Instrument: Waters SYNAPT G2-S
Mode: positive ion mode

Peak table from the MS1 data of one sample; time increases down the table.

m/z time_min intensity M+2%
837.694 18.94 6.0e3 -
666.603 18.94 5.3e3 -
783.646 18.94 4.5e3 -
217.018 18.99 1.4e4 -
532.384 18.99 1.2e4 -
860.718 18.99 6.0e3 -
798.667 18.99 5.9e3 -
322.318 18.99 5.7e3 -
971.838 18.99 4.7e3 -
134.978 19.04 1.3e4 -
576.410 19.04 1.2e4 -
620.436 19.04 1.1e4 -
312.362 19.04 8.0e3 -
469.330 19.04 7.1e3 -
599.503 19.04 6.0e3 -
409.382 19.04 5.2e3 -
589.482 19.04 4.9e3 -
273.258 19.04 4.8e3 -
209.201 19.09 1.2e4 -
503.107 19.09 1.1e4 -
445.121 19.09 9.8e3 -
221.085 19.09 7.4e3 -
341.019 19.09 7.1e3 -
256.263 19.09 6.7e3 -
358.368 19.09 6.2e3 -
617.512 19.09 5.5e3 -
388.394 19.09 5.4e3 -
684.203 19.09 4.7e3 -
223.064 19.14 1.0e4 -
371.102 19.14 7.9e3 -
788.681 19.14 6.4e3 -
708.489 19.14 6.0e3 -
922.734 19.14 5.0e3 -
847.702 19.14 4.7e3 -
638.470 19.14 4.4e3 -
643.527 19.19 9.5e3 -
118.123 19.19 5.2e3 -
304.300 19.24 1.0e4 -
868.687 19.24 7.6e3 -
789.633 19.24 7.5e3 -
881.703 19.24 6.8e3 -
689.993 19.24 6.8e3 -
853.671 19.24 6.6e3 -
660.486 19.24 6.6e3 -
828.659 19.24 6.4e3 -
814.641 19.24 5.7e3 -
623.954 19.24 5.6e3 -
893.700 19.24 5.5e3 -
104.107 19.24 5.3e3 -
726.523 19.24 5.2e3 -
802.640 19.24 5.1e3 -
911.745 19.24 4.9e3 -
770.048 19.29 9.3e3 -
733.521 19.29 8.6e3 -
791.559 19.29 7.6e3 -
839.654 19.29 7.5e3 -
712.007 19.29 7.1e3 -
787.620 19.29 7.1e3 -
704.510 19.29 6.4e3 -
755.531 19.29 6.1e3 -
349.183 19.29 6.1e3 -
471.287 19.29 5.6e3 -
748.538 19.29 5.4e3 -
645.400 19.29 5.1e3 -
919.715 19.29 5.0e3 -
489.314 19.37 6.6e3 -
701.409 19.37 4.7e3 -
577.367 19.42 1.0e4 -
555.354 19.42 9.7e3 -
533.340 19.42 9.3e3 -
599.379 19.42 8.4e3 -
511.327 19.42 7.8e3 -
621.393 19.42 6.7e3 -
584.370 19.42 5.2e3 -
643.405 19.42 5.1e3 -
606.382 19.42 3.9e3 -
665.420 19.42 3.8e3 -
196.181 19.42 3.0e3 -
166.134 19.47 6.5e3 -
475.828 19.47 3.5e3 -
